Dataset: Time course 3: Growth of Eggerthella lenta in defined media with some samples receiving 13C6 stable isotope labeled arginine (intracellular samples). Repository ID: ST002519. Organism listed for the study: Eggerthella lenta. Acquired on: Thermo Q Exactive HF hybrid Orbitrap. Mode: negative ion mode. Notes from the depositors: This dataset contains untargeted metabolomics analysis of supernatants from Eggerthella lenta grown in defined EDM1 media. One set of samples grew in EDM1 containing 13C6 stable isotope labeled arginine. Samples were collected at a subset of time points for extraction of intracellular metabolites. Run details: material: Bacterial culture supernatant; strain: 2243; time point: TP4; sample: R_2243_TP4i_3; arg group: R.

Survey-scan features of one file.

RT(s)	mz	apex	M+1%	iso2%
73	320.8648	1.8e4	-	-
73	238.9160	1.5e4	-	-
74	212.8851	1.4e5	-	-
74	221.0819	9.3e4	-	-
74	240.9023	9.3e4	-	-
74	181.0871	8.2e4	-	-
74	199.0977	6.8e4	-	-
74	169.0871	6.6e4	-	-
74	135.0452	6.0e4	-	-
74	321.8723	4.0e4	-	-
74	146.9414	3.6e4	-	-
74	138.9069	3.1e4	-	-
74	161.8847	3.0e4	-	-
74	63.9926	2.3e4	-	-
74	118.9269	2.3e4	-	-
74	89.9411	2.3e4	-	-
74	218.8763	2.2e4	-	-
74	282.8413	2.1e4	-	-
74	60.4761	2.1e4	-	-
74	62.9853	1.8e4	-	-
74	223.7983	1.3e4	-	-
74	140.9861	2.0e5	-	-
74	240.9111	1.9e5	-	-
74	197.8899	1.1e5	-	-
74	128.9596	8.3e4	-	-
74	242.8999	4.9e4	-	-
74	213.9169	4.1e4	-	-
74	227.1292	3.2e4	-	-
74	249.9221	2.6e4	-	-
74	149.9131	2.5e4	-	-
74	190.9389	2.3e4	-	-
74	131.0825	2.2e4	-	-
74	215.1654	2.2e4	-	-
74	99.0453	1.9e4	-	-
74	66.0098	1.8e4	-	-
74	188.8947	1.7e4	-	-
75	159.1027	1.9e5	-	-
75	159.8868	6.8e4	-	-
75	165.0225	6.7e4	-	-
75	143.0713	5.7e4	-	-
